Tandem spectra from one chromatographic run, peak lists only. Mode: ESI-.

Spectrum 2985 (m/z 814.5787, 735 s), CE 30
407.2795[999]

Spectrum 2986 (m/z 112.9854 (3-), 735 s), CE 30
204.2147[235], 133.7962[195], 114.6275[234], 97.4395[726], 82.3992[196], 71.0174[183], 68.0275[578], 68.0233[999], 56.2934[202], 53.9553[224]

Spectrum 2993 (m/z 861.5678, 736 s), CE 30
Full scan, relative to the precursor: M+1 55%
458.3278[82], 456.4890[71], 454.2374[156], 453.2313[999], 408.2820[148], 345.9931[70], 247.2193[73], 243.9841[84], 138.0572[82], 96.9600[256]

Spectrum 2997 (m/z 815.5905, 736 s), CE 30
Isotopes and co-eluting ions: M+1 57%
815.5897[59], 408.2829[154], 407.2794[999]

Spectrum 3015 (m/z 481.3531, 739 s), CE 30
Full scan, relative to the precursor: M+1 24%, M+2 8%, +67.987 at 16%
152.9960[411], 96.9595[442], 89.0242[999], 55.0295[202]

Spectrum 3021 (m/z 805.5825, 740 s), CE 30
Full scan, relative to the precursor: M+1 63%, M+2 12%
805.5817[999], 409.2974[45], 392.2888[93], 391.2847[769], 67.8820[158]

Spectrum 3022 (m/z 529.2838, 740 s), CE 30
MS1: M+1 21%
529.2819[999], 508.8713[12], 223.0520[16], 164.8077[14], 127.8366[16], 96.9599[60], 76.0473[11], 61.9883[24]

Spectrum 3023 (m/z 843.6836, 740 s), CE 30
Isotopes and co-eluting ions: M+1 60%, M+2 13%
843.6859[89], 409.2991[53], 392.2882[165], 391.2848[999], 68.0532[49]

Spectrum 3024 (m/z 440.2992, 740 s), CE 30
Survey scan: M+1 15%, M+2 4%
412.3045[77], 394.2938[999], 393.2917[108], 392.2874[198], 61.9882[56]

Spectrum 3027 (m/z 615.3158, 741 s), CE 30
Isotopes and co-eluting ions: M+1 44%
615.3148[999], 490.2325[224], 446.2440[38], 365.1476[79], 323.1371[420], 321.1577[55], 313.1531[119], 312.1408[41], 311.1375[458], 279.1475[89], 257.1656[83], 218.0796[46], 188.0695[66], 68.0879[78]

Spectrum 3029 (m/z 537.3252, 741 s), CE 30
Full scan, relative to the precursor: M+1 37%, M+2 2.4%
537.3258[999], 509.2185[30], 493.2268[9], 491.2097[13], 465.2292[20], 448.2205[6], 447.2783[7], 447.2202[88], 391.2851[9], 96.9598[14], 79.9572[7]

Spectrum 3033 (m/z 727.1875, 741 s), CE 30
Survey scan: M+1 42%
615.1293[217], 337.1359[200], 279.4321[182], 213.6122[171], 211.5685[166], 176.5481[152], 126.4437[165], 119.4019[152], 97.4380[483], 68.1140[999], 62.6390[164], 56.9651[146], 56.0892[154]

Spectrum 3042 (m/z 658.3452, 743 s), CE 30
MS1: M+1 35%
595.3497[148], 259.1812[100], 134.0973[53], 61.9883[999]

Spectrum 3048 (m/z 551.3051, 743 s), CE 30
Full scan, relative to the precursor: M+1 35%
551.3046[999], 521.2528[8], 291.1705[7], 167.0237[5], 165.0194[16], 137.8281[9], 124.0073[24], 122.0325[13], 121.0293[28]

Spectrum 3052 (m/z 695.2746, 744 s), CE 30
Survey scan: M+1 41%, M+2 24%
695.2708[241], 650.2720[94], 649.2699[415], 593.1299[52], 504.1604[42], 460.1702[91], 442.1597[50], 346.0941[99], 345.0905[999], 301.1005[61], 209.0461[65], 121.0292[240], 67.8933[163], 67.8894[55]

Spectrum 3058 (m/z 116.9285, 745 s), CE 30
97.4436[178], 97.4381[555], 90.5328[143], 70.9769[153], 67.8784[265], 67.8744[999], 65.4362[137], 60.0662[165]

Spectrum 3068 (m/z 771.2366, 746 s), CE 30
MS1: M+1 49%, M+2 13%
707.9322[748], 550.8770[816], 223.1071[999], 109.9117[684], 101.0587[684]

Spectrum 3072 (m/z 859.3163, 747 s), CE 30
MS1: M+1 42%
772.7690[999], 336.3182[866], 291.7887[961], 270.8596[971], 209.8188[770]

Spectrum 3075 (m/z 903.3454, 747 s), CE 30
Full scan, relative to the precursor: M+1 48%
797.6839[993], 788.2398[999], 597.6066[971], 108.9568[919], 65.9051[900]

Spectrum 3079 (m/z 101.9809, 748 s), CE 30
97.4381[805], 95.8288[458], 68.3354[858], 68.3316[999], 55.7438[336], 52.2349[359]

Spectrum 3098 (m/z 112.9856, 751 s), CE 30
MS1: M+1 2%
107.3651[999], 70.7067[828], 58.4440[920]

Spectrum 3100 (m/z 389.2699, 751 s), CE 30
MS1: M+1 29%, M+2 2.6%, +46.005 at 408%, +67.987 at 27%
389.3748[7], 389.2695[999], 389.1861[7], 389.1654[7]

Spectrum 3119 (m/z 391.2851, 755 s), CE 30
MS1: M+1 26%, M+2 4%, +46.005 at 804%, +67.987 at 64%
391.2848[999], 373.2747[29]

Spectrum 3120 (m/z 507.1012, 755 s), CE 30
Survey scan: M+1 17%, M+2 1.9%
507.1006[999], 447.0815[229], 427.0757[245], 407.0696[253], 387.0632[589], 367.0566[661], 347.0507[451], 327.0451[467], 307.0386[517], 287.0323[840], 267.0259[450], 263.0481[183], 243.0427[249], 68.0115[182]

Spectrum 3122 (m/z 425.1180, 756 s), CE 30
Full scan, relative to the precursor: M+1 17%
425.1181[999], 407.2817[840], 284.2926[410], 243.2598[401], 109.8556[408], 55.9578[411]

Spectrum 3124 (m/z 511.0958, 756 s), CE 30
511.0959[144], 493.3164[125], 467.4021[77], 408.4314[71], 365.0598[96], 283.2637[431], 273.1707[99], 265.0266[80], 152.9958[102], 96.9599[999], 79.9577[82], 67.9088[313], 67.9046[260], 61.9881[114]

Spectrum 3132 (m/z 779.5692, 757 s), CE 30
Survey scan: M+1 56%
390.2725[135], 389.2692[999]

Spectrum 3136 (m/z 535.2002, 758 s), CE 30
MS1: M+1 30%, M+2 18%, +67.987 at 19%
535.2019[361], 490.1971[83], 489.1939[715], 461.2000[45], 446.2058[135], 445.2043[999], 389.2671[95], 96.9598[36]

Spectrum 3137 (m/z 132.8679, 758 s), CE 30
115.7667[203], 114.8473[178], 110.3337[179], 97.4425[450], 97.4364[363], 85.6027[192], 69.4296[181], 68.1077[999], 68.1038[464], 51.2538[195]

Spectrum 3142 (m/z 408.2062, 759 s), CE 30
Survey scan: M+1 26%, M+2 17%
222.7650[123], 73.9161[145], 61.9883[999]

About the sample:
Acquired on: Thermo Scientific Q Exactive Plus
MassIVE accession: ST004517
